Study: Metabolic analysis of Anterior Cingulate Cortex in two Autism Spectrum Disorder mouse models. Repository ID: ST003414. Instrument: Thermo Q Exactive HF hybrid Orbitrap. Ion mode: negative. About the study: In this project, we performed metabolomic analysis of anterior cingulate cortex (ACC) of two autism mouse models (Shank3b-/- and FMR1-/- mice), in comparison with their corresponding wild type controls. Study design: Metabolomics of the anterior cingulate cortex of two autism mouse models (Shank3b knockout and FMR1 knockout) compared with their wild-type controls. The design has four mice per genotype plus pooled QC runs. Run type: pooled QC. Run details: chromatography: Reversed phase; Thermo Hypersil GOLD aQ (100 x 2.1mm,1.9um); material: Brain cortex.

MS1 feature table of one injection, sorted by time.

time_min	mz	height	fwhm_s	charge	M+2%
14.90	431.3178	4.2e5	5	-	-
14.90	145.0914	4.2e5	5	-	-
14.90	662.3660	3.9e5	5	-	-
14.90	346.2476	3.9e5	9	-	-
14.90	487.1688	3.3e5	5	-	-
14.90	398.2290	2.9e5	11	-	-
14.90	645.3903	2.7e5	5	-	-
14.90	423.3490	1.9e5	7	-	-
14.90	641.3999	1.6e5	5	-	-
14.92	269.2487	4.6e5	5	-	-
14.92	392.2351	4.5e5	12	-	-
14.92	146.0252	3.9e5	11	-	-
14.93	750.5667	9.2e5	6	1	-
14.93	411.2742	5.7e5	4	-	-
14.93	351.2212	4.2e5	4	-	-
14.93	264.0347	3.7e5	11	-	-
14.93	215.0105	2.9e5	10	-	-
14.94	649.4734	1.3e6	5	1	-
14.94	641.4649	9.4e5	5	-	-
14.94	826.5988	9.1e5	4	-	-
14.94	542.4667	7.1e5	3	-	-
14.94	635.4562	5.2e5	4	-	-
14.94	149.0099	5.0e5	4	-	-
14.94	239.0607	4.1e5	4	-	-
14.94	548.4074	3.6e5	11	-	-
14.95	881.6235	1.2e6	7	1	35
14.95	313.0799	1.2e6	4	-	-
14.95	384.3131	1.1e6	5	-	-
14.95	223.0288	8.2e5	12	-	-
14.95	1012.7953	6.0e5	7	1	-
14.95	258.1156	5.8e5	7	-	-
14.95	466.2950	5.6e5	4	-	-
14.95	257.6803	4.6e5	3	-	-
14.96	316.2555	1.3e6	5	-	-
14.96	302.2894	1.2e6	8	-	-
14.96	580.5322	7.3e5	4	-	-
14.96	627.4151	6.8e5	6	-	-
14.96	165.0414	6.6e5	4	-	-
14.96	300.2643	5.1e5	5	-	-
14.96	727.4511	5.0e5	6	-	-
14.96	561.4906	3.8e5	2	-	-
14.96	105.0175	3.5e5	3	-	-
14.97	583.4719	1.0e6	5	1	-
14.97	628.4141	1.0e6	5	1	-
14.97	365.2373	7.0e5	6	-	-
14.97	375.2735	6.7e5	8	-	-
14.97	1062.8118	6.7e5	7	-	-
14.97	255.9079	4.3e5	5	-	-
14.97	826.6353	4.0e5	5	-	-
14.97	605.4647	3.6e5	6	-	-
14.98	432.1937	1.4e6	7	1	-
14.98	205.0872	6.8e5	24	-	-
14.98	208.0465	4.9e5	6	-	-
14.98	431.2634	4.1e5	3	-	-
14.98	323.2200	3.5e5	6	-	-
14.98	203.0352	3.2e5	5	-	-
14.99	823.6355	1.2e6	4	-	-
14.99	158.9393	1.1e6	8	-	-
14.99	486.2917	1.0e6	4	-	-
14.99	405.1746	9.8e5	3	-	-
14.99	433.2580	8.1e5	5	-	-
14.99	432.2610	7.2e5	4	-	-
14.99	401.3087	6.9e5	4	-	-
14.99	204.9430	6.8e5	10	-	-
14.99	387.2577	6.7e5	3	-	-
14.99	419.2802	6.0e5	4	-	-
14.99	469.2259	5.8e5	4	-	-
14.99	811.6788	5.0e5	3	-	-
14.99	218.9586	3.9e5	9	-	-
14.99	468.2288	3.3e5	4	-	-
14.99	144.0333	3.1e5	6	-	-
14.99	397.2370	2.9e5	6	-	-
15.00	487.2895	1.3e6	3	-	-
15.00	302.2943	1.3e6	7	-	-
15.00	488.2874	1.2e6	3	-	-
15.00	438.3000	9.9e5	4	-	-
15.00	174.9515	9.3e5	10	-	-
15.00	441.2883	8.8e5	3	-	-
15.00	556.2951	8.0e5	3	-	-
15.00	234.0426	7.8e5	8	-	-
15.00	529.3021	7.7e5	3	-	-
15.00	463.2866	7.0e5	3	-	-
15.00	465.2832	6.9e5	3	-	-
15.00	499.1992	6.8e5	3	-	-
15.00	197.0229	6.0e5	9	-	-
15.00	265.0302	5.8e5	9	-	-
15.00	457.2969	5.6e5	3	-	-
15.00	222.0231	5.5e5	9	-	-
15.00	537.2344	5.3e5	4	-	-
15.00	479.1409	5.2e5	4	-	-
15.00	583.3815	4.9e5	5	-	-
15.00	536.2369	4.9e5	4	-	-
15.00	464.2875	4.6e5	3	-	-
15.01	159.9395	1.3e6	8	-	-
15.01	243.9581	1.2e6	6	-	-
15.01	194.0307	1.0e6	7	-	-
15.01	264.0345	9.9e5	7	-	-
15.01	231.0506	9.4e5	6	-	-
15.01	230.9393	9.2e5	5	-	-
15.01	380.1908	8.8e5	5	-	-
